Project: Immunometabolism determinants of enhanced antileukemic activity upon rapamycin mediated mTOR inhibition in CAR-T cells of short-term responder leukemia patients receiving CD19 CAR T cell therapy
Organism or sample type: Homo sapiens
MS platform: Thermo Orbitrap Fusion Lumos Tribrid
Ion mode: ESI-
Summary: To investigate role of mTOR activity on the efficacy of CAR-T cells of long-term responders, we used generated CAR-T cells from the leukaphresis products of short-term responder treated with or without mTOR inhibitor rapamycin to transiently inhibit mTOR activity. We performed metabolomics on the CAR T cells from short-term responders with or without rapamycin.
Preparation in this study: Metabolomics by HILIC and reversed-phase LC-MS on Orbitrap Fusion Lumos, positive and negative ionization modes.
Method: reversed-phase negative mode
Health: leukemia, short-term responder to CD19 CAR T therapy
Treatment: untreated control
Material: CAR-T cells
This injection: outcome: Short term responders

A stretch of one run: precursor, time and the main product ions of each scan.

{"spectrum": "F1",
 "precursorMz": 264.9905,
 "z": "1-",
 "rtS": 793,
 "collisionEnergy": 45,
 "ms2": [[68.9954,26],[79.9571,13],[96.9598,1000],[116.9953,17],[128.9953,16],[178.9921,32],[216.9887,59]]}

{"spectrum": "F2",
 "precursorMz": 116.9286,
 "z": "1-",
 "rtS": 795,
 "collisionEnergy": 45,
 "ms2": [[99.9254,1000],[116.9281,62]]}

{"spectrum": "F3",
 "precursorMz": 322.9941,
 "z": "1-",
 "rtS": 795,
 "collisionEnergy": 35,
 "ms2": [[92.9954,176],[116.9954,195],[154.9920,181],[166.9921,243],[178.9921,573],[198.9983,1000],[216.9887,968],[219.0044,319],[254.9856,256],[282.9804,286]]}

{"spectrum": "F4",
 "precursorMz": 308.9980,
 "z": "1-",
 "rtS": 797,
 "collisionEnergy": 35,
 "ms2": [[90.9857,65],[96.9599,126],[99.0086,141],[151.0397,62],[152.0840,497],[154.9924,62],[162.1048,120],[204.9890,1000],[209.1542,218],[224.9954,134]]}

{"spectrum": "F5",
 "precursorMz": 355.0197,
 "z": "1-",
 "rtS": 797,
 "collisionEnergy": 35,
 "ms2": [[108.9903,131],[190.9921,310],[198.9818,131],[204.9889,177],[210.9983,1000],[228.9888,315],[231.0045,573],[244.9837,154],[266.9859,312],[294.9807,186]]}

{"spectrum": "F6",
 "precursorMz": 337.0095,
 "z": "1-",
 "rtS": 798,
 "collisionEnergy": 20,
 "ms2": [[193.0078,288],[204.9886,288],[213.0138,859],[232.9838,824],[233.0206,314],[248.9951,542],[252.9902,465],[256.9841,332],[276.9898,833],[296.9966,1000]]}

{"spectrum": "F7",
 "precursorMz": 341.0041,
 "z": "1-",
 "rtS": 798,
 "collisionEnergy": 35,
 "ms2": [[92.9955,87],[166.9921,70],[170.9873,63],[204.9892,60],[216.9889,1000],[232.9839,79],[236.9953,288],[254.9858,69],[280.9838,76],[300.9907,60]]}

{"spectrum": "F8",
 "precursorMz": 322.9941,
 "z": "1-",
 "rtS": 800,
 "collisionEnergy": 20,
 "ms2": [[116.9953,131],[198.9983,457],[216.9886,275],[219.0044,1000],[239.0111,188],[254.9861,239],[262.9943,194],[282.9804,935],[282.9991,196],[302.9872,390]]}

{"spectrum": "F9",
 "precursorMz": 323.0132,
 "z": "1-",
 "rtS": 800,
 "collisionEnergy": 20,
 "ms2": [[192.9893,225],[198.9983,649],[216.9886,356],[219.0044,1000],[239.0109,275],[254.9859,250],[262.9942,257],[282.9804,944],[282.9997,239],[302.9871,361]]}

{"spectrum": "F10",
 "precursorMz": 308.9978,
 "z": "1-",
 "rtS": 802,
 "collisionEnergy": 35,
 "ms2": [[92.9955,61],[96.9597,134],[99.0084,53],[154.9923,55],[200.9965,48],[204.9889,1000],[224.9951,143],[228.9897,52],[240.9892,66],[268.9838,66]]}

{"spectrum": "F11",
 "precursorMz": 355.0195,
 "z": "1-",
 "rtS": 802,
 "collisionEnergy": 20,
 "ms2": [[112.9852,181],[174.8633,166],[210.9984,288],[231.0045,1000],[251.0107,591],[266.9856,177],[274.9938,207],[294.9807,366],[295.0005,178],[314.9869,466]]}

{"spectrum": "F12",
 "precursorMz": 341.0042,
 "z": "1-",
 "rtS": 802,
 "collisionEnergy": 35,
 "ms2": [[92.9954,76],[170.9870,68],[204.9889,105],[216.9888,1000],[232.9839,81],[236.9952,301],[252.9891,64],[254.9858,71],[280.9843,62],[300.9904,64]]}

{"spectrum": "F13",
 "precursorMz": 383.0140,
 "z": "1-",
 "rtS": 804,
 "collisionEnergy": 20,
 "ms2": [[116.9286,326],[231.0043,405],[238.9933,579],[258.9993,1000],[279.0053,626],[282.9987,361],[296.9951,288],[303.0064,314],[322.9750,330],[362.9874,342]]}

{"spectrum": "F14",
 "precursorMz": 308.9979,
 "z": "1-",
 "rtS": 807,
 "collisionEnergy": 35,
 "ms2": [[68.9955,46],[96.9598,145],[116.9953,48],[154.9922,76],[200.9968,39],[204.9889,1000],[224.9953,145],[228.9897,68],[240.9892,75],[268.9839,96]]}

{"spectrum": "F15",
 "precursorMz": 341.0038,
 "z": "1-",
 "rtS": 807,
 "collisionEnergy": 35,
 "ms2": [[87.0084,213],[92.9955,99],[204.9890,141],[216.9888,1000],[232.9837,70],[236.9953,346],[252.9891,84],[254.9860,153],[280.9835,89],[300.9901,93]]}

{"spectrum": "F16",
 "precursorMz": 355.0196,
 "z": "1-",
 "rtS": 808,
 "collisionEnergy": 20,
 "ms2": [[204.9887,124],[210.9983,285],[231.0045,1000],[251.0107,446],[266.9860,133],[271.0166,105],[274.9939,116],[294.9809,290],[314.9871,403],[334.9929,163]]}

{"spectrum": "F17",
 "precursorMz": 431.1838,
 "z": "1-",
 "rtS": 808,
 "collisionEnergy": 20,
 "ms2": [[112.9852,608],[116.9280,1000],[144.9918,256],[269.0202,525],[288.9900,483],[289.0270,264],[308.9967,436],[329.0024,286],[372.9900,277],[386.1812,333]]}

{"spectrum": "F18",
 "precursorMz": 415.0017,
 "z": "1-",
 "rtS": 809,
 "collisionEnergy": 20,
 "ms2": [[112.9852,1000],[250.9931,497],[258.9991,332],[270.9989,887],[291.0058,791],[310.9924,399],[311.0120,323],[334.9752,466],[354.9809,661],[374.9873,511]]}

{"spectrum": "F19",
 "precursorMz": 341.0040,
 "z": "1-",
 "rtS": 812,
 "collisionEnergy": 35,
 "ms2": [[87.0085,87],[92.9955,84],[204.9888,182],[214.9929,76],[216.9889,1000],[232.9843,69],[236.9954,349],[252.9890,105],[254.9860,192],[280.9841,76]]}

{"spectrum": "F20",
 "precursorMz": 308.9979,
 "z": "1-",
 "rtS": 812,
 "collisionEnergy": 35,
 "ms2": [[92.9954,54],[96.9598,234],[154.9921,60],[182.9870,45],[204.9889,1000],[224.9954,127],[228.9900,44],[240.9896,72],[248.9961,51],[268.9837,44]]}

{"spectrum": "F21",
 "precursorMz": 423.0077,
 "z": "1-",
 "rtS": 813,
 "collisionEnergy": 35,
 "ms2": [[112.9852,310],[170.9870,273],[248.9949,259],[256.9836,310],[266.9860,300],[276.9896,261],[278.9859,1000],[298.9919,501],[342.9808,315],[362.9864,276]]}

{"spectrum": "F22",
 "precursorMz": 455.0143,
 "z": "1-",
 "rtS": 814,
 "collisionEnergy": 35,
 "ms2": [[68.9954,321],[112.9852,542],[116.9282,280],[170.9871,326],[246.9993,277],[268.9837,354],[290.9861,1000],[306.9804,311],[310.9925,496],[374.9872,270]]}

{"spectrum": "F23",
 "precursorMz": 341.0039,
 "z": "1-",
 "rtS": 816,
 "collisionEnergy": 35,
 "ms2": [[92.9954,165],[102.9331,98],[154.9920,76],[204.9887,109],[216.9888,1000],[236.9951,409],[252.9886,77],[254.9856,379],[280.9838,59],[300.9908,81]]}

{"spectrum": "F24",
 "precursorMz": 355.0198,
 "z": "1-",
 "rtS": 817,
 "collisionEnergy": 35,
 "ms2": [[174.8634,213],[190.9921,285],[204.9888,267],[210.9982,1000],[228.9887,303],[231.0045,671],[266.9855,387],[294.9806,286],[294.9991,115],[314.9872,151]]}

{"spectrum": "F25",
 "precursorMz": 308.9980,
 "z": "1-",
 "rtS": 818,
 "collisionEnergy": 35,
 "ms2": [[92.9954,51],[96.9598,211],[116.9955,57],[154.9922,53],[204.9889,1000],[224.9952,128],[228.9891,56],[240.9894,58],[248.9963,46],[268.9838,66]]}

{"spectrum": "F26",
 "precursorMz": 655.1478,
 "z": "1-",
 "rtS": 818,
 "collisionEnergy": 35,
 "ms2": [[78.9586,240],[112.9852,21],[116.9280,41],[258.9770,177],[285.1250,95],[420.9851,38],[447.1333,1000],[448.1371,52],[627.1519,98],[655.1475,79]]}

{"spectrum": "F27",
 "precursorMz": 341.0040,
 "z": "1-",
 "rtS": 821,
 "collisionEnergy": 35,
 "ms2": [[92.9955,63],[102.9334,61],[204.9887,78],[216.9889,1000],[232.9842,66],[236.9951,333],[252.9890,69],[254.9857,163],[280.9841,80],[300.9906,97]]}

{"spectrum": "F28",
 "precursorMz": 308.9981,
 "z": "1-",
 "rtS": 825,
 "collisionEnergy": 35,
 "ms2": [[92.9955,54],[96.9597,241],[104.9536,53],[182.9874,58],[200.9964,58],[204.9889,1000],[224.9955,111],[228.9896,62],[242.9853,65],[268.9844,56]]}

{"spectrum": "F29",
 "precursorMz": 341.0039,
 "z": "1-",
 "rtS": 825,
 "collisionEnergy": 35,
 "ms2": [[59.0135,52],[92.9954,74],[102.9332,66],[204.9891,79],[216.9888,1000],[236.9952,368],[252.9883,52],[254.9861,119],[280.9838,84],[300.9901,76]]}

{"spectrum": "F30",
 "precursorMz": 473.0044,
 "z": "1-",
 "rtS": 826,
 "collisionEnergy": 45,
 "ms2": [[68.9954,746],[87.0083,786],[170.9869,817],[205.1589,1000],[216.9886,652],[278.9851,757],[289.0086,683],[306.9803,837],[324.9895,762],[328.9821,874]]}

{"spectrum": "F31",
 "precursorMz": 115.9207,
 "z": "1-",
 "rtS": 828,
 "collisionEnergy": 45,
 "ms2": [[41.9982,12],[83.9305,39],[99.9254,1000],[115.9203,49]]}

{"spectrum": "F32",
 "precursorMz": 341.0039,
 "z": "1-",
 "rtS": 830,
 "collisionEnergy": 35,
 "ms2": [[102.9332,69],[116.9283,57],[214.9929,81],[216.9888,1000],[232.9841,64],[236.9952,383],[252.9891,66],[254.9859,89],[280.9833,83],[300.9905,63]]}

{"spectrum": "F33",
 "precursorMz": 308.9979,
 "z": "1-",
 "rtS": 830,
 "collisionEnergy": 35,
 "ms2": [[96.9598,191],[104.9538,39],[116.9956,57],[130.9924,41],[204.9889,1000],[224.9952,126],[228.9896,80],[240.9900,51],[268.9834,91],[288.9904,55]]}

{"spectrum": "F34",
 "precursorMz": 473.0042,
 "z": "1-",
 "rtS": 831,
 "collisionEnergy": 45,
 "ms2": [[68.9954,642],[87.0084,885],[116.9280,584],[204.9888,548],[205.1589,1000],[216.9889,551],[269.0023,524],[278.9853,568],[324.9897,665],[328.9821,725]]}

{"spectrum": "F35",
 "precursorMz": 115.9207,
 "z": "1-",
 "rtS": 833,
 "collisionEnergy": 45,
 "ms2": [[41.9982,11],[83.9305,40],[99.9254,1000],[115.9203,51]]}

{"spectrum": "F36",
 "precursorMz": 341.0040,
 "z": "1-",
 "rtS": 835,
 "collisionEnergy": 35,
 "ms2": [[57.0342,48],[92.9953,78],[102.9331,95],[118.8942,61],[214.9929,56],[216.9887,1000],[236.9951,376],[252.9886,68],[254.9854,84],[300.9893,53]]}

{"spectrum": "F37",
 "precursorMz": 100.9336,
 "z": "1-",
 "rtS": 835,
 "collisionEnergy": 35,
 "ms2": [[41.0029,120],[45.9374,23],[57.0343,291],[83.9306,1000],[100.9333,774]]}

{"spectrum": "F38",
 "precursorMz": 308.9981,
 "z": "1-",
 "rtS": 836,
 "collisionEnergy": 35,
 "ms2": [[96.9598,223],[130.9923,37],[154.9922,41],[176.9968,47],[204.9889,1000],[224.9955,106],[228.9904,78],[229.0076,35],[240.9890,58],[268.9839,68]]}

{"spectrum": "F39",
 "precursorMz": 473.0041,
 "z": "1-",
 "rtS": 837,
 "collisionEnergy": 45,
 "ms2": [[68.9953,513],[87.0083,1000],[92.9952,513],[116.9280,524],[205.1591,890],[216.9890,615],[269.0024,569],[278.9853,614],[324.9893,605],[328.9824,658]]}

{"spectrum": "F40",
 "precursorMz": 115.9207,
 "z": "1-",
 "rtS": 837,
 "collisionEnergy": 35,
 "ms2": [[41.9982,19],[83.9305,22],[99.9254,1000],[115.9203,272]]}

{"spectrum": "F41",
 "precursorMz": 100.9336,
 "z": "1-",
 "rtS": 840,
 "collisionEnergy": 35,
 "ms2": [[41.0029,127],[57.0342,199],[66.8920,22],[83.9305,1000],[100.9332,681]]}

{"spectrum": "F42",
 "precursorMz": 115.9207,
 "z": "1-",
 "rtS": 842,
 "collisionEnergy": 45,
 "ms2": [[41.9981,11],[83.9305,44],[99.9254,1000],[115.9203,45]]}

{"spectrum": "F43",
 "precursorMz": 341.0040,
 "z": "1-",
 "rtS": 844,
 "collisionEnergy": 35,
 "ms2": [[92.9954,56],[102.9332,151],[116.9282,70],[118.8943,57],[130.9393,48],[146.9231,50],[216.9888,1000],[236.9951,430],[280.9845,57],[300.9900,71]]}

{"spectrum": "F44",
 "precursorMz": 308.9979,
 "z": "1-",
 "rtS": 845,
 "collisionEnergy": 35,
 "ms2": [[96.9597,293],[116.9953,62],[152.0840,41],[204.9887,1000],[209.0016,47],[224.9950,118],[228.9898,78],[240.9883,72],[248.9975,44],[268.9837,50]]}

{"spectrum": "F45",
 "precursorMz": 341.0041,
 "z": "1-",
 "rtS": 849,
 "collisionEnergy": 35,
 "ms2": [[59.0136,62],[102.9331,144],[116.9282,55],[118.8944,75],[204.9893,68],[216.9888,1000],[232.9842,52],[236.9950,457],[252.9889,46],[272.9950,61]]}

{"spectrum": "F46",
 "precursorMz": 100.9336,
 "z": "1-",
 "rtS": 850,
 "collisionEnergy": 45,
 "ms2": [[41.0029,70],[57.0342,58],[81.0449,15],[83.9305,1000],[100.9333,103]]}

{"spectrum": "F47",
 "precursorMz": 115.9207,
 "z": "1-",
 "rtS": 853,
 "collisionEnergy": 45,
 "ms2": [[83.9306,39],[99.9254,1000],[115.9203,55]]}

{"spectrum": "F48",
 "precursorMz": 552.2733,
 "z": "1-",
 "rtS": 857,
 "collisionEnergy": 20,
 "ms2": [[112.9852,58],[116.9281,74],[140.0113,106],[229.1957,62],[242.0428,269],[283.2420,325],[284.2454,55],[327.2323,1000],[328.2355,212],[552.2724,138]]}

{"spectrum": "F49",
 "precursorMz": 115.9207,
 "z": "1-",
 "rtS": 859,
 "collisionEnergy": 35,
 "ms2": [[41.9982,11],[83.9305,15],[99.9254,1000],[115.9203,244]]}

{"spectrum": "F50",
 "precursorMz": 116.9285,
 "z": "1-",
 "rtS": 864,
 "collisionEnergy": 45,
 "ms2": [[99.9255,1000],[100.9256,14],[116.9282,65]]}

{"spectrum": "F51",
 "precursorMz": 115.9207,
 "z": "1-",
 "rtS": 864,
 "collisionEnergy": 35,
 "ms2": [[83.9305,14],[99.9254,1000],[115.9203,243]]}

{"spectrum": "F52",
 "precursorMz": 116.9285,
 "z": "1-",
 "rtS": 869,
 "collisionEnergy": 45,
 "ms2": [[99.9254,1000],[100.9255,14],[116.9281,64]]}

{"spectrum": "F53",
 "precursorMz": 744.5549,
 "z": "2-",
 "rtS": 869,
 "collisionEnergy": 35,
 "ms2": [[140.0112,18],[149.6194,16],[255.2321,74],[281.2473,1000],[282.2509,61],[283.2630,282],[284.2664,20],[480.3083,51],[685.5270,42],[744.5530,31]]}

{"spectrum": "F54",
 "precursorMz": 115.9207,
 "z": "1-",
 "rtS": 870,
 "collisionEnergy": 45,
 "ms2": [[41.9982,11],[83.9305,40],[99.9255,1000],[115.9203,54]]}

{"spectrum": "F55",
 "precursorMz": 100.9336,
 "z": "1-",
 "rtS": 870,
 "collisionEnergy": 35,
 "ms2": [[41.0029,100],[57.0342,175],[83.9305,1000],[96.9373,15],[100.9333,759]]}

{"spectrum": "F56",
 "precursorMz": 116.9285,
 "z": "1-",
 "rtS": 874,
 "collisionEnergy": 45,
 "ms2": [[99.9254,1000],[100.9255,17],[116.9281,61]]}

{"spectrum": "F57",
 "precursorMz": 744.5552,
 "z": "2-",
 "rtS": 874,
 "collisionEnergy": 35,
 "ms2": [[140.0113,21],[149.6153,13],[149.6255,13],[255.2320,67],[281.2474,1000],[282.2508,57],[283.2631,282],[480.3079,51],[685.5277,33],[744.5519,32]]}

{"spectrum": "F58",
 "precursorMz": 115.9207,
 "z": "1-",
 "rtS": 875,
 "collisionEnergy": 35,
 "ms2": [[83.9306,15],[99.9254,1000],[115.9203,259]]}

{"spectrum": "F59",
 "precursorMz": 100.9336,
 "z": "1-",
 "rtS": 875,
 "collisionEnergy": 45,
 "ms2": [[41.0029,49],[57.0343,42],[83.9305,1000],[100.9333,107]]}

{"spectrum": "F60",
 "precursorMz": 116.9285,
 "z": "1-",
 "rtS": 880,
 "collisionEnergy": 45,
 "ms2": [[99.9254,1000],[100.9255,16],[116.9282,61]]}

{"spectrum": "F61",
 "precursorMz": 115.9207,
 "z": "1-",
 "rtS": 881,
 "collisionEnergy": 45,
 "ms2": [[83.9305,38],[99.9254,1000],[115.9203,46]]}

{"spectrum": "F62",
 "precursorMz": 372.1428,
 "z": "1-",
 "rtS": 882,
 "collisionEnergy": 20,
 "ms2": [[83.9306,241],[91.0218,102],[116.9281,155],[228.9889,150],[248.9947,688],[269.0010,616],[289.0067,250],[292.9851,76],[328.1525,1000],[346.1628,845]]}

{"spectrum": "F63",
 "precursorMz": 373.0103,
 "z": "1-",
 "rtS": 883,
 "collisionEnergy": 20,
 "ms2": [[87.0084,83],[91.0217,151],[228.9886,150],[248.9950,1000],[269.0011,688],[289.0075,224],[328.1542,105],[329.1549,226],[347.1642,152],[353.0039,85]]}

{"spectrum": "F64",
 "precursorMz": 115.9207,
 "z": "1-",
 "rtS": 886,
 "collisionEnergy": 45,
 "ms2": [[83.9305,41],[99.9254,1000],[115.9203,60]]}

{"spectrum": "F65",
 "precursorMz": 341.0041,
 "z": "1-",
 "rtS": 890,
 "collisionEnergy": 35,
 "ms2": [[59.0136,79],[102.9331,221],[116.9281,69],[118.8944,90],[130.9394,71],[180.9896,68],[216.9886,1000],[236.9949,553],[252.9891,60],[254.9860,68]]}

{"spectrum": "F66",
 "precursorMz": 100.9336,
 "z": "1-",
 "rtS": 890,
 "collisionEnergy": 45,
 "ms2": [[41.0029,48],[57.0343,35],[83.9305,1000],[100.9333,102]]}

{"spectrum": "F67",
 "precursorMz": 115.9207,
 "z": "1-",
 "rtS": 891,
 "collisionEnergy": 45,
 "ms2": [[83.9306,47],[99.9255,1000],[115.9204,55]]}

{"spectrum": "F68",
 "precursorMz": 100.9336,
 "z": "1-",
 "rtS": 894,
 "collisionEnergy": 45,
 "ms2": [[41.0029,55],[57.0343,38],[83.9305,1000],[100.9333,85]]}

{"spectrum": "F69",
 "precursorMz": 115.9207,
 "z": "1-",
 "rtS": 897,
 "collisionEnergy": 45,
 "ms2": [[83.9305,38],[99.9254,1000],[115.9203,51]]}

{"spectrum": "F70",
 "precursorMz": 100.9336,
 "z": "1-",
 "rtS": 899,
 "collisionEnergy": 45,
 "ms2": [[41.0029,54],[57.0343,41],[83.9305,1000],[100.9332,99]]}

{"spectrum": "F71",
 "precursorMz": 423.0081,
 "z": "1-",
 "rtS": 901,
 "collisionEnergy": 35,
 "ms2": [[57.0342,93],[116.9281,85],[170.9869,83],[204.9889,82],[248.9948,144],[250.9929,82],[254.9861,75],[256.9830,92],[278.9854,1000],[298.9919,485]]}

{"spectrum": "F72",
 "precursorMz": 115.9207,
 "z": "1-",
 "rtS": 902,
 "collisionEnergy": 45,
 "ms2": [[83.9305,42],[99.9254,1000],[115.9203,53]]}

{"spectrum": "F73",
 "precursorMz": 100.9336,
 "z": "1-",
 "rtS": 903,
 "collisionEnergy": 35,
 "ms2": [[41.0029,77],[57.0342,161],[83.9305,1000],[100.9333,739]]}

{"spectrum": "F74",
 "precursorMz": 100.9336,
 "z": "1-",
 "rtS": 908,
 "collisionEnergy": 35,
 "ms2": [[41.0029,58],[57.0343,131],[83.9305,1000],[100.9333,722]]}

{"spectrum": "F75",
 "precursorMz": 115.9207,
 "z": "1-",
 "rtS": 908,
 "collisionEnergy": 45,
 "ms2": [[83.9305,43],[99.9254,1000],[115.9203,55]]}

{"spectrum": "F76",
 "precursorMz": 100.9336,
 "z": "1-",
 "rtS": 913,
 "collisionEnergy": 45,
 "ms2": [[41.0029,41],[57.0343,29],[83.9305,1000],[100.9332,84]]}

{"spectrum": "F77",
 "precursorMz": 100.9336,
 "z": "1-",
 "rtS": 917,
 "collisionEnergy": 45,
 "ms2": [[41.0029,38],[57.0343,27],[83.9306,1000],[100.9333,112]]}

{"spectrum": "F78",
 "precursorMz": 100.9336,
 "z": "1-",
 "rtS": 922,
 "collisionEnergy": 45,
 "ms2": [[41.0029,38],[57.0343,31],[83.9305,1000],[100.9333,99]]}

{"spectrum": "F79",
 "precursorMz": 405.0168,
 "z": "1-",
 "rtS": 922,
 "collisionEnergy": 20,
 "ms2": [[112.9851,73],[116.9281,82],[240.9892,110],[254.9856,103],[260.9949,513],[281.0010,1000],[301.0077,482],[304.9851,68],[321.0139,138],[344.9975,91]]}

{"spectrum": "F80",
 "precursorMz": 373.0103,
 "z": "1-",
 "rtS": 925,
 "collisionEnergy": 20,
 "ms2": [[112.9853,99],[228.9888,167],[242.9850,84],[248.9951,1000],[269.0011,821],[289.0078,140],[292.9841,74],[312.9903,82],[353.0040,77],[373.0103,78]]}

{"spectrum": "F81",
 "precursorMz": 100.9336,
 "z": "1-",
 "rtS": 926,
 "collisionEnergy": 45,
 "ms2": [[41.0029,33],[57.0343,23],[83.9305,1000],[100.9332,101]]}

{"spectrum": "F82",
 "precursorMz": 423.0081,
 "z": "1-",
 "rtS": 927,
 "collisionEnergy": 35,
 "ms2": [[112.9851,43],[248.9952,122],[250.9931,75],[254.9860,63],[266.9862,43],[276.9897,45],[278.9854,1000],[298.9922,488],[318.9990,58],[342.9806,55]]}

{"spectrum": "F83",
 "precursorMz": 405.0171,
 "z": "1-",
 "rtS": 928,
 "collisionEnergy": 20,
 "ms2": [[112.9853,69],[116.9281,74],[240.9890,76],[254.9859,93],[260.9949,513],[281.0009,1000],[301.0075,406],[321.0137,89],[324.9915,90],[344.9976,57]]}

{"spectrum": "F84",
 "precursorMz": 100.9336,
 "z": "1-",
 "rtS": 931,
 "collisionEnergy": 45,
 "ms2": [[41.0029,36],[57.0343,19],[83.9305,1000],[100.9332,110]]}

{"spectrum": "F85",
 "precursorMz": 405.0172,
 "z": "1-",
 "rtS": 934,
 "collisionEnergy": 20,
 "ms2": [[112.9851,66],[116.9281,58],[240.9887,107],[254.9854,118],[260.9949,506],[281.0010,1000],[301.0075,368],[321.0146,80],[344.9973,58],[405.0163,51]]}

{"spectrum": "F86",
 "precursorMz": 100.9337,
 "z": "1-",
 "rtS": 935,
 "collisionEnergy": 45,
 "ms2": [[41.0029,34],[57.0343,26],[83.9305,1000],[100.9332,102]]}

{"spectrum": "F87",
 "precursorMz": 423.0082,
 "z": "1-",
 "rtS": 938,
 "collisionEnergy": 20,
 "ms2": [[112.9851,108],[255.0046,57],[270.9998,66],[278.9857,402],[296.9961,60],[298.9919,1000],[318.9984,610],[339.0051,144],[342.9818,110],[362.9872,129]]}

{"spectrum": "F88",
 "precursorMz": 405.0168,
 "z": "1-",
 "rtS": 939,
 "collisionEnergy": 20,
 "ms2": [[112.9850,59],[116.9281,50],[240.9885,79],[254.9853,78],[260.9948,448],[281.0009,1000],[301.0075,397],[321.0140,109],[324.9913,78],[344.9966,47]]}

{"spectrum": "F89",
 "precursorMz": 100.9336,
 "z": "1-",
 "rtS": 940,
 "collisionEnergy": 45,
 "ms2": [[41.0029,22],[57.0342,18],[83.9305,1000],[100.9333,97]]}

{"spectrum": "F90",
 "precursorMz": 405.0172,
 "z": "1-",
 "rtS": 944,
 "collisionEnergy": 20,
 "ms2": [[112.9851,89],[240.9887,104],[254.9852,109],[260.9946,559],[281.0008,1000],[301.0074,446],[321.0142,135],[324.9906,78],[344.9963,61],[365.0035,59]]}

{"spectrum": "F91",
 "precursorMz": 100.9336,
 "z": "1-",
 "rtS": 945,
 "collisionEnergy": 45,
 "ms2": [[41.0029,33],[57.0343,20],[83.9305,1000],[100.9332,99]]}

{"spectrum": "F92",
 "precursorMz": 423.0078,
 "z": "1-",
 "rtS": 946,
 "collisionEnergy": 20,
 "ms2": [[112.9851,77],[248.9954,70],[278.9853,457],[298.9921,1000],[318.9982,541],[339.0050,182],[342.9813,69],[362.9869,90],[382.9947,60],[423.0066,62]]}

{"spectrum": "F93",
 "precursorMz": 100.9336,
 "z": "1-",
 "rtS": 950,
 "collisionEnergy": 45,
 "ms2": [[41.0029,29],[57.0343,21],[83.9306,1000],[100.9333,95]]}

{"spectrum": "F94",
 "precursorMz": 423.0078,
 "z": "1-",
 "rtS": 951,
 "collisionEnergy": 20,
 "ms2": [[112.9851,87],[248.9951,62],[278.9853,394],[298.9919,1000],[318.9981,569],[319.0190,47],[339.0048,131],[342.9814,75],[362.9871,76],[382.9941,65]]}

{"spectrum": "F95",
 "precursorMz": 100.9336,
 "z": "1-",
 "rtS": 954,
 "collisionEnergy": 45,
 "ms2": [[41.0029,29],[57.0343,23],[83.9306,1000],[100.9333,99]]}

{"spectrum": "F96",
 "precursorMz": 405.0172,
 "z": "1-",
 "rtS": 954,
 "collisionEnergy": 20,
 "ms2": [[112.9851,59],[240.9889,93],[254.9860,67],[260.9949,499],[281.0010,1000],[301.0077,402],[320.9774,59],[321.0142,94],[344.9972,46],[385.0098,50]]}

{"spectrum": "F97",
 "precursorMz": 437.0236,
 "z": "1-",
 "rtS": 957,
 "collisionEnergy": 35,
 "ms2": [[108.9903,63],[112.9852,64],[170.9870,54],[216.9887,80],[252.9887,285],[266.9854,207],[272.9949,1000],[293.0015,425],[313.0077,139],[316.9841,59]]}

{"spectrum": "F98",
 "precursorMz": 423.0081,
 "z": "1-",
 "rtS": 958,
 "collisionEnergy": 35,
 "ms2": [[112.9852,54],[204.9892,49],[248.9953,116],[250.9927,49],[256.9834,57],[266.9861,50],[278.9854,1000],[298.9921,477],[318.9979,58],[342.9806,55]]}

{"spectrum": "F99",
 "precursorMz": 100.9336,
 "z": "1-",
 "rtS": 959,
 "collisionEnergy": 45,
 "ms2": [[41.0029,21],[57.0342,15],[83.9305,1000],[100.9332,109]]}

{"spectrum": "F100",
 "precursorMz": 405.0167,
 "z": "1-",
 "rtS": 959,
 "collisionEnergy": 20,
 "ms2": [[112.9851,44],[240.9889,94],[254.9855,113],[260.9948,467],[281.0010,1000],[301.0075,396],[321.0137,108],[324.9911,52],[344.9971,58],[365.0031,51]]}

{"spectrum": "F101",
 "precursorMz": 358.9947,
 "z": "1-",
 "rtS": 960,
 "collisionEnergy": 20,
 "ms2": [[112.9853,43],[168.9887,68],[254.9856,1000],[255.9888,35],[274.9918,336],[278.9863,53],[298.9931,52],[318.9812,42],[338.9871,38],[358.9943,81]]}

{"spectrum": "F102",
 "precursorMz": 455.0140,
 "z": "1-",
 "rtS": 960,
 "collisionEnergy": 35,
 "ms2": [[59.0135,135],[112.9852,61],[254.9861,62],[266.9866,63],[282.9987,85],[288.9893,76],[290.9857,1000],[310.9921,691],[330.9983,261],[354.9799,60]]}

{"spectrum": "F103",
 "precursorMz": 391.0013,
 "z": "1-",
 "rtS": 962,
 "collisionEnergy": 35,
 "ms2": [[57.0342,45],[87.0084,78],[95.0499,33],[97.0655,37],[113.0603,39],[216.9887,202],[244.9836,54],[266.9854,1000],[267.9885,44],[286.9918,185]]}

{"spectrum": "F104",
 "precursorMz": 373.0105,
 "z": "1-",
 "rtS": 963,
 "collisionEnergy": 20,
 "ms2": [[91.0218,70],[112.9854,80],[228.9891,133],[242.9855,120],[248.9950,927],[269.0011,1000],[289.0079,327],[292.9844,73],[312.9900,75],[332.9773,76]]}

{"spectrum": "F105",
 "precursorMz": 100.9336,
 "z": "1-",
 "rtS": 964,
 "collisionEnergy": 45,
 "ms2": [[41.0029,25],[57.0343,20],[83.9306,1000],[100.9333,104]]}

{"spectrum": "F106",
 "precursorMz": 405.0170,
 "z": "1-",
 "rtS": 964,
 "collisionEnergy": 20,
 "ms2": [[112.9851,68],[240.9890,83],[254.9854,134],[260.9947,434],[281.0009,1000],[301.0075,390],[320.9774,57],[321.0137,106],[324.9909,77],[344.9969,57]]}

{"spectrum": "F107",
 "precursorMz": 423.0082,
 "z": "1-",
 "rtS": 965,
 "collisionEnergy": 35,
 "ms2": [[112.9853,40],[248.9949,138],[250.9936,41],[254.9864,45],[256.9843,42],[266.9860,37],[278.9853,1000],[298.9920,476],[318.9981,72],[342.9807,39]]}

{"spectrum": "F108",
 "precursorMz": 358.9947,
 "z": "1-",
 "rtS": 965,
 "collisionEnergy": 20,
 "ms2": [[112.9852,32],[168.9889,97],[254.9856,1000],[255.9884,33],[274.9916,398],[278.9854,50],[298.9931,64],[318.9820,54],[338.9865,47],[358.9931,43]]}

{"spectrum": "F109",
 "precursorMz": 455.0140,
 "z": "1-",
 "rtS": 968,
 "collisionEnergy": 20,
 "ms2": [[112.9852,98],[281.0010,90],[290.9860,382],[304.9831,87],[310.9921,880],[330.9982,1000],[351.0046,388],[371.0124,82],[374.9874,110],[394.9939,85]]}

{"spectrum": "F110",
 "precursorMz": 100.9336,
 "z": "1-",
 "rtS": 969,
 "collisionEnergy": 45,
 "ms2": [[41.0029,21],[57.0343,20],[83.9305,1000],[100.9332,110]]}

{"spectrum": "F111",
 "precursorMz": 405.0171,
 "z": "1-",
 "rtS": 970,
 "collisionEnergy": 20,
 "ms2": [[116.9281,50],[240.9891,92],[254.9855,154],[260.9948,490],[281.0010,1000],[301.0076,446],[320.9770,65],[321.0139,134],[324.9897,48],[344.9969,73]]}

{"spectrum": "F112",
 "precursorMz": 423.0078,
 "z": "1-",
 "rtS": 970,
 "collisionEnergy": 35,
 "ms2": [[112.9853,37],[248.9950,134],[250.9935,47],[254.9863,37],[256.9840,46],[266.9859,38],[276.9896,38],[278.9854,1000],[298.9920,433],[318.9984,60]]}

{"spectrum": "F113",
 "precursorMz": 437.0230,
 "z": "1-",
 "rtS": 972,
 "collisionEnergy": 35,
 "ms2": [[112.9852,72],[192.9889,52],[216.9890,88],[252.9890,267],[266.9855,215],[272.9949,1000],[273.9982,54],[290.9858,57],[293.0016,517],[313.0078,147]]}

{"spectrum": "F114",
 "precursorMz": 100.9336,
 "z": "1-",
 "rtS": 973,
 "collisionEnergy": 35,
 "ms2": [[41.0029,46],[57.0343,73],[83.9306,1000],[100.9333,692]]}

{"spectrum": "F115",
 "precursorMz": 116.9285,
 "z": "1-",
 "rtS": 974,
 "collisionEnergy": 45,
 "ms2": [[99.9254,1000],[100.9255,55],[116.9281,59]]}

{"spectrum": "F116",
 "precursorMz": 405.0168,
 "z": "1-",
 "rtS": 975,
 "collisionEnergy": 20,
 "ms2": [[112.9852,68],[128.9964,49],[240.9897,76],[254.9858,141],[260.9949,463],[281.0010,1000],[300.9899,49],[301.0077,381],[321.0144,75],[344.9973,52]]}

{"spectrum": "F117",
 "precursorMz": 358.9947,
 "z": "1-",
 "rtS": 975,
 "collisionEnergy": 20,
 "ms2": [[254.9855,1000],[274.9917,365],[278.9854,62],[294.9977,48],[298.9754,45],[298.9926,106],[318.9809,29],[318.9998,36],[338.9861,33],[358.9940,63]]}

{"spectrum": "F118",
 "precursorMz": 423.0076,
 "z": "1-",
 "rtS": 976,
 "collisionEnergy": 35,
 "ms2": [[112.9853,39],[204.9890,42],[248.9949,165],[250.9935,45],[254.9864,47],[256.9836,46],[266.9856,38],[278.9853,1000],[298.9921,498],[318.9985,67]]}
